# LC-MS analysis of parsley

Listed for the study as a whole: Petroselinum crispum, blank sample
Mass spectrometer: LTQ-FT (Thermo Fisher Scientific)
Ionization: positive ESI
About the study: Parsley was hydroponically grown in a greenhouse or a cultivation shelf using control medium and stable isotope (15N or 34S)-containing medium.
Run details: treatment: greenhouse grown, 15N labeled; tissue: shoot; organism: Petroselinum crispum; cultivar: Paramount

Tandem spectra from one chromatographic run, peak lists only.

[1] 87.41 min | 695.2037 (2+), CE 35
MZ  I(rel) (%)
560.0104  100
525.8925  2

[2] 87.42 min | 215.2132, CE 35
MZ  I(rel) (%)
145.0396  100
89.0271  15
159.0052  7
173.0546  7
103.0345  3
70.9468  2
74.9726  2
187.0750  1

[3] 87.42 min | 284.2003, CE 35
MZ  I(rel) (%)
156.9965  100
156.0142  37
256.1541  35
130.0264  22
200.1106  15
186.2098  14
158.1274  12
266.2534  10
242.1698  7
199.1259  7
170.1416  5
213.0698  5
185.1554  5
254.3091  5
198.0780  4
168.1226  4
172.0803  4
122.0205  4

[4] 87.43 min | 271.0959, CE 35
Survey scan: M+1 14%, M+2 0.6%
MZ  I(rel) (%)
203.0011  100

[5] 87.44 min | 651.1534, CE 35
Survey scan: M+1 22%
MZ  I(rel) (%)
271.0664  100
519.0840  65
565.0894  7
433.1882  4
632.6425  2
501.2264  2
475.1899  2
403.1606  2
313.1237  2
607.2554  1

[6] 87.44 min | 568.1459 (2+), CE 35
MZ  I(rel) (%)
433.1342  100
399.0645  81
533.8947  52
796.9709  40
365.1869  33
331.0377  31
203.0024  24
432.5161  24
796.0884  19
270.9447  16
797.9894  12
728.8663  7
364.4363  6
331.7001  5
499.3562  4
728.0159  3
453.0768  3
500.0445  3

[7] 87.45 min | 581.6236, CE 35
MZ  I(rel) (%)
563.4309  100
521.2841  32
446.2242  24
451.3080  22
311.2366  20
493.3461  18
545.3428  18
564.3110  18
479.5723  17
564.9651  17
407.2941  15
254.9070  15
491.3440  14
435.4001  13
287.2221  13
239.1300  13
405.0520  13
549.2820  13

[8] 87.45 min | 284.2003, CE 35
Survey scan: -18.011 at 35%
MZ  I(rel) (%)
157.0168  100
155.9952  32
256.2622  32
129.9903  25
200.1158  14
199.2028  9
186.1617  9
158.1255  9
266.1735  8
168.1360  5
170.1178  5
121.9956  5
172.1116  4
242.2527  4
198.1083  3
183.9938  3
254.1712  3
174.1057  3

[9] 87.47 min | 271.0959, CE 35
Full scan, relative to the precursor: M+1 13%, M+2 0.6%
MZ  I(rel) (%)
203.0330  100

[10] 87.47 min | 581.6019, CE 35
MZ  I(rel) (%)
563.3864  100
295.1992  54
521.4816  41
287.2522  39
340.9882  36
523.4845  34
465.2131  34
545.0663  32
493.3021  27
507.2125  26
373.2915  25
337.2513  25
395.4014  23
463.5555  20
391.2369  19
397.8487  17
222.0236  16
270.9957  16

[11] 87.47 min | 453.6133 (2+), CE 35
MZ  I(rel) (%)
435.4221  100
413.2014  83
201.9980  58
436.3117  53
412.3744  46
637.0612  46
419.3524  37
433.0722  29
323.1767  23
365.4438  21
193.3060  21
271.9098  19
351.8037  19
396.3782  18
293.3163  18
395.3001  17
347.4374  17
369.3605  16

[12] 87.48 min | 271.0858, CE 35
MZ  I(rel) (%)
202.9912  100

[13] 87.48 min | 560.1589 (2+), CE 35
MZ  I(rel) (%)
526.1796  100
425.1593  22
491.8925  15
390.9367  12
492.5427  8
323.1309  8
781.0330  6
433.5598  5
356.9891  5
203.0602  4
527.1565  4
391.6584  4
458.0778  3
271.0201  2
782.0303  2
357.6703  2
543.4653  1
399.1937  1

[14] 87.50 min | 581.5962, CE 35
MZ  I(rel) (%)
446.0654  100
563.3817  87
521.3306  62
545.0023  46
464.9153  44
523.2010  41
537.1639  38
417.3081  36
341.2808  35
287.1866  33
449.3160  28
507.4802  25
409.3245  23
410.8650  23
237.1678  19
381.2753  19
335.1921  19
305.2420  17

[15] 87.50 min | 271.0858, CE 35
MZ  I(rel) (%)
202.9778  100

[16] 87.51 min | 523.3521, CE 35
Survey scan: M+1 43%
MZ  I(rel) (%)
185.0030  100
505.3792  70
337.3446  45
463.3305  4
407.3512  2
351.4035  2
435.4810  2
405.3962  2
375.3607  2
465.3069  2
237.2953  1
265.1804  1
309.3435  1

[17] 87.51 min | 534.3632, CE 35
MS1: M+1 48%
MZ  I(rel) (%)
499.9067  100
516.4005  97
459.5293  33
473.9959  30
517.3839  30
364.2345  27
398.9331  24
397.9619  24
498.6912  23
507.9454  20
331.1028  19
337.2909  18
219.1578  17
355.1469  17
451.2177  16
446.3185  15
475.9692  15
371.2357  14

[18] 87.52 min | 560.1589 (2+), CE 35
MZ  I(rel) (%)
525.8714  100
526.6006  66
425.1590  35
391.1160  31
491.9236  28
357.1197  17
492.6442  13
323.2753  12
781.0627  11
203.0878  8
399.5694  7
458.1797  7
713.0023  6
270.9681  5
433.3055  5
331.6104  4
543.4645  4
782.0875  3

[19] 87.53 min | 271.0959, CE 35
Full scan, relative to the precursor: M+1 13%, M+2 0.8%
MZ  I(rel) (%)
203.9848  100
203.0231  50

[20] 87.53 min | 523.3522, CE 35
MZ  I(rel) (%)
184.9752  100
505.3760  85
337.2187  39
449.2031  2
351.2277  2
463.5450  2
434.9389  2
291.3106  1

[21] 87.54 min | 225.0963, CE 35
MZ  I(rel) (%)
155.0318  100
169.0145  88
140.9536  65
183.0443  64
129.0404  30
197.0611  29
154.1408  28
168.1396  22
116.9958  16
153.0229  15
143.0290  15
167.0606  14
207.0593  13
184.1017  13
196.0826  12
104.9537  12
90.9659  11
181.1888  11

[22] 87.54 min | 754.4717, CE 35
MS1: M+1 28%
MZ  I(rel) (%)
592.5075  100
295.1193  42
326.9976  36
422.2681  35
251.3071  32
539.2050  31
595.5483  29
666.8577  28
522.4683  24
670.4215  23
509.0928  23
660.7783  23
736.6501  23
391.0756  22
535.0126  22
371.2109  22
394.1991  21
349.6503  20

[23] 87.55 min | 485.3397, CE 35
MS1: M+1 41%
MZ  I(rel) (%)
467.3716  100
343.2997  33
457.4416  32
359.3144  28
357.2905  24
401.2795  22
387.4511  21
317.1110  18
315.1697  17
373.2207  16
243.1192  16
257.2307  15
271.2694  14
383.2554  13
241.2354  12
229.1257  12
233.1796  12
293.3550  11

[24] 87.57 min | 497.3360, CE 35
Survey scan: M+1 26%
MZ  I(rel) (%)
479.3932  100
185.0372  32
259.0940  1

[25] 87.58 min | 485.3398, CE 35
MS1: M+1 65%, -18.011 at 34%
MZ  I(rel) (%)
467.3440  100
457.3980  58
387.2968  57
343.3580  48
386.3369  39
359.2846  37
357.3796  35
345.3607  32
401.2267  22
259.1467  20
373.3225  20
385.3815  20
271.2651  19
341.1361  18
429.3850  18
358.6569  18
257.0820  15
449.3593  15

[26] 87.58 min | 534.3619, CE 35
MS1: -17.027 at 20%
MZ  I(rel) (%)
516.5524  100
296.9884  27
517.6206  16
490.1922  16
369.2468  16
399.2851  16
449.1765  16
519.1201  14
337.0706  14
488.5170  12
282.9675  12
370.3918  12
367.3448  12
276.0743  11
377.4045  11
474.5633  11
499.3894  11
491.1815  11

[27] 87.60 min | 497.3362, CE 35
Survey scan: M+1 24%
MZ  I(rel) (%)
479.3366  100
184.9753  38

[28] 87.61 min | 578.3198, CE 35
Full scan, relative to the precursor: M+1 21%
MZ  I(rel) (%)
237.1237  100
264.9016  52
221.0500  45
470.9973  42
176.9670  34
308.9559  31
281.0118  28
253.0027  20
251.0613  17
164.8795  17
208.9618  16
352.7842  15
324.9625  15
470.3477  12
207.0250  12
191.0887  9
559.4640  9
468.8593  9

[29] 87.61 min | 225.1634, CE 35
MZ  I(rel) (%)
154.9922  100
168.9932  67
141.0125  66
183.0548  40
154.0034  30
153.0141  28
129.0579  28
197.1879  17
167.0148  16
168.0101  15
116.9959  14
207.0072  12
143.0270  11
184.0645  11
105.0008  10
90.9582  10
182.0679  9
128.0119  8

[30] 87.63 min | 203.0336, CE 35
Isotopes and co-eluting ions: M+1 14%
MZ  I(rel) (%)
158.9150  100
146.9457  37
175.0359  27
131.0176  20
119.0836  3

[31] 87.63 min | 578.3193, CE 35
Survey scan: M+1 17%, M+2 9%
MZ  I(rel) (%)
237.1529  100
470.7337  70
265.0253  59
220.9698  40
176.9912  34
280.9413  31
308.9607  30
252.9631  20
208.9897  18
324.8749  18
165.0211  18
469.0039  14
249.1021  12
207.0732  12
352.9326  11
251.0796  9
296.9772  6
368.7570  6

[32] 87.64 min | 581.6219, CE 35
MZ  I(rel) (%)
341.2380  100
287.1411  94
411.1447  63
313.2139  41
563.3472  39
483.1005  26
439.3579  24
393.2917  24
521.1064  24
269.0645  24
564.3834  12
283.1577  11
545.4086  10
471.9920  9
463.1553  9
464.7255  8
493.3522  8
239.0190  8

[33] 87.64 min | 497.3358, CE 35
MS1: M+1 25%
MZ  I(rel) (%)
480.3268  100
185.0264  26
186.0134  8
314.2615  1

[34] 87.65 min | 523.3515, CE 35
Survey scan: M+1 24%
MZ  I(rel) (%)
185.0162  100
506.3685  92
186.0799  24
338.1939  17
388.4709  6
507.1937  3
294.0789  2
480.3010  2
341.1603  2
466.3661  2
426.0751  1
398.2809  1
475.3027  1
450.1555  1
410.0834  1
378.9373  1
495.9752  1
436.5340  1

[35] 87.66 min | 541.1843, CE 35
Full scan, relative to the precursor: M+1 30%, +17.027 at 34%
MZ  I(rel) (%)
523.3078  100
522.4302  81
353.4169  53
483.5576  38
481.1826  37
467.0258  33
449.1279  29
427.2314  28
393.1311  25
397.1747  25
411.1115  24
350.9047  23
487.2545  20
476.3292  20
506.4953  17
263.1379  17
183.1732  15
319.2028  15

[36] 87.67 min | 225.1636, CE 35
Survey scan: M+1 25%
MZ  I(rel) (%)
154.9885  100
169.0355  61
140.9921  57
183.0292  33
154.0187  31
128.9937  28
152.9779  25
197.1670  18
168.1380  16
167.0523  16
143.0623  14
117.0145  13
104.9818  12
184.0696  12
207.0685  11
90.9673  10
182.0560  9
181.1042  9

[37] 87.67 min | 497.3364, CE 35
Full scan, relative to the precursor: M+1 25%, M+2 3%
MZ  I(rel) (%)
480.3194  100
184.9683  26
186.1322  10
481.3395  2
449.2798  1
251.3006  1

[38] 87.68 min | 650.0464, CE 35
MZ  I(rel) (%)
631.3901  100
507.2430  79
480.4242  73
561.4935  44
589.2311  38
271.2524  35
632.3361  33
563.7266  32
500.8798  28
592.4676  28
355.8188  25
581.9455  23
633.2636  23
520.4150  22
417.4828  21
521.3625  20
513.9510  19
311.1627  19

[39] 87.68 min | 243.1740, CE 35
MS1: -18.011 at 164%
MZ  I(rel) (%)
159.0897  100
145.0424  79
80.9703  53
225.0554  52
201.1490  48
131.0744  39
117.0087  39
173.0799  34
214.7797  33
183.1878  30
187.0588  30
222.0222  30
107.0946  29
90.9909  26
169.1901  25
141.0906  22
155.0752  19
115.0719  17

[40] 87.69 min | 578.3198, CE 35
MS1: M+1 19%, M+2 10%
MZ  I(rel) (%)
237.0026  100
470.7894  68
264.8921  59
471.9774  48
238.1060  47
176.9787  43
220.8978  41
308.9960  35
265.9891  31
252.9666  26
561.2946  23
469.3490  20
221.9054  20
280.9735  19
282.0529  16
325.0201  16
309.9952  16
253.9281  16

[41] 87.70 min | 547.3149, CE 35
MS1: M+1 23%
MZ  I(rel) (%)
405.3111  100
529.1741  16
503.2529  4
337.1918  4
319.3394  3
387.2726  3
381.3351  2
363.2530  2
211.0791  2
417.2825  2
485.2700  2
449.4462  2
293.2273  1
296.3335  1
289.2396  1
351.2960  1
393.4092  1

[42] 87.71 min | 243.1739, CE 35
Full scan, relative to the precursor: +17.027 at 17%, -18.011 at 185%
MZ  I(rel) (%)
145.0815  100
159.0886  95
225.1036  65
80.9541  63
131.1274  53
173.0701  50
215.0795  42
107.0770  38
183.0646  33
117.0308  32
201.1118  27
187.1545  26
155.0568  24
78.9731  23
90.9170  22
118.9962  20
133.1107  17
95.0156  16

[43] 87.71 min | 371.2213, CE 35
MZ  I(rel) (%)
353.2577  100
303.2213  31
313.1617  26
327.2985  24
352.3255  22
355.0875  15
239.1325  11
205.1879  11
280.8768  11
339.3790  11
169.1282  10
203.1019  10
271.1936  9
214.1237  8
335.1835  8
325.0950  8
157.0844  8
165.1013  8

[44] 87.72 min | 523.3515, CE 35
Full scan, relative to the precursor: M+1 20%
MZ  I(rel) (%)
185.0565  100
506.4118  88
186.0958  21
338.3898  11
279.2137  1
422.2062  1
507.5709  1
486.5351  1

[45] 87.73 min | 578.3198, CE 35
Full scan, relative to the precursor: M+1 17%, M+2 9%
MZ  I(rel) (%)
237.0405  100
470.7895  79
238.1718  73
264.9744  69
471.9374  65
177.0261  47
220.9724  43
266.0457  39
252.9250  32
308.9462  30
310.1010  30
561.4286  26
281.0292  23
208.9327  23
282.0193  22
177.9851  21
469.7740  20
325.9937  19

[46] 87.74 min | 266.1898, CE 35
MZ  I(rel) (%)
195.0558  100
182.0489  95
194.0708  81
181.0763  50
196.0860  46
208.1045  45
210.0524  27
116.9995  21
209.0531  21
180.0414  20
222.1530  19
117.9888  16
238.2615  16
223.1109  15
250.9855  13
224.1245  12
168.1033  9
236.1355  8

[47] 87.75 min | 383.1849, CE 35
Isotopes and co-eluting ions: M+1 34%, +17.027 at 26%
MZ  I(rel) (%)
297.1913  100
351.1083  30
365.1821  28
323.1177  27
176.9898  24
265.1201  11
216.9541  8
259.0695  6
266.2247  6
159.0948  5
325.0390  5
135.0874  4
337.1468  4
204.9754  4
251.2030  4
187.0501  4
309.2014  3
279.1075  3

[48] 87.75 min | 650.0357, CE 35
MZ  I(rel) (%)
631.4316  100
508.4407  94
589.4898  90
319.2284  86
593.6640  85
632.3496  84
592.4914  72
533.5796  71
517.2432  67
343.3736  58
434.3837  57
535.4307  57
507.2513  54
450.1741  52
379.3080  51
531.3179  51
271.0002  49
603.1381  48

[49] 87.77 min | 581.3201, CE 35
MZ  I(rel) (%)
287.2813  100
341.3574  97
411.1596  77
313.2804  41
439.3322  31
483.2084  30
393.2473  28
269.2386  24
239.0909  22
563.3553  14
465.0901  13
471.8905  12
520.9429  11
473.1230  11
266.9910  10
310.9620  8
236.9456  7
265.0434  7

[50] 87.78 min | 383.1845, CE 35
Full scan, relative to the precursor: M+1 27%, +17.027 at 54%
MZ  I(rel) (%)
297.1046  100
351.2527  40
365.0537  39
177.1354  22
323.3531  20
325.3688  6
217.0120  5
159.1302  5
265.2651  5
204.9142  4
327.0844  3
134.9234  3
266.1732  3
295.1634  3
181.0295  3
309.2704  3
259.1145  3
173.1613  2

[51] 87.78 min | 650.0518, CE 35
MZ  I(rel) (%)
631.2133  100
507.5059  85
508.5947  52
632.2525  36
576.0047  30
589.5179  26
592.9968  23
373.2827  22
369.1913  21
333.2372  21
575.3027  20
449.2438  19
463.3486  18
251.0314  18
561.4219  16
271.1646  16
407.2485  15
613.5552  15

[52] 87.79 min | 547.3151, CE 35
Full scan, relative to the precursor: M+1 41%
MZ  I(rel) (%)
407.3460  100
531.2851  7
405.4598  3
530.3907  2
505.2918  2
351.2629  1
408.2890  1
491.3660  1

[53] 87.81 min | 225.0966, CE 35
MZ  I(rel) (%)
154.9949  100
168.9998  59
140.9924  53
183.0337  37
153.9933  30
153.0238  27
129.0095  26
207.0520  25
197.0942  21
184.0660  18
168.0355  18
166.9934  15
143.0141  14
116.9772  13
90.9177  13
182.0464  12
104.9908  10
181.0765  9

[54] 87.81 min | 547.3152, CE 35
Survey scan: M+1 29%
MZ  I(rel) (%)
407.3470  100
406.7435  25
531.3528  8
530.6312  4
405.2772  2
505.3409  2
487.3813  1
351.3535  1

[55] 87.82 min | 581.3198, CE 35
MZ  I(rel) (%)
341.1854  100
287.2635  83
411.1483  65
483.1087  29
269.1975  29
313.2169  27
439.3550  23
393.2252  19
239.0858  17
562.9776  15
465.1432  14
267.0966  11
265.9249  9
284.1223  7
447.2038  6
335.2104  6
213.0799  5
473.8986  5

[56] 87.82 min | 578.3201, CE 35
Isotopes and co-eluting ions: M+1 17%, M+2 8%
MZ  I(rel) (%)
239.1497  100
473.0126  57
471.9568  52
267.0542  52
470.9882  51
264.9464  49
237.9346  48
220.9645  41
282.9400  41
252.8252  41
237.0479  39
222.9835  33
308.7184  32
562.3554  32
177.0758  31
265.9928  29
178.9888  28
251.1368  28

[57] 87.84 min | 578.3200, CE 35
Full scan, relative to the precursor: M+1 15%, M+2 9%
MZ  I(rel) (%)
239.1422  100
471.7563  60
238.0192  57
472.9340  56
178.9909  46
265.0754  43
176.9781  42
252.9108  41
222.9025  41
236.9685  36
267.0604  35
561.7885  33
308.8831  33
221.8243  30
209.0450  27
283.0153  24
326.8860  24
281.9554  23

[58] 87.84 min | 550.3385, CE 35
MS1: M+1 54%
MZ  I(rel) (%)
408.4304  100
407.4312  17
532.3127  7
531.5832  7
506.2751  3
514.7687  2
488.2245  1
225.1465  1
312.9445  1
333.6690  1

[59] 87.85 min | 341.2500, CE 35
MZ  I(rel) (%)
323.2000  100
305.1768  6
181.0311  3
299.1159  3
182.9673  3
120.9306  3
156.9164  3
243.1794  2
209.1174  2
223.2098  2
172.9593  2
159.0591  2
106.9877  2
283.0808  2
313.1369  2
259.2970  2
186.9621  2
168.9030  2

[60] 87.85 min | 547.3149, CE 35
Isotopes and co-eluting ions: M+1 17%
MZ  I(rel) (%)
406.3744  100
405.2972  81
529.3934  17
530.3833  14
407.3318  14
388.2778  4
450.4538  4
449.3303  4
485.3808  3
338.2846  3
290.3509  3
337.2097  3
351.2451  3
319.2504  3
381.2318  2
382.3044  2
504.2488  2
211.1006  2
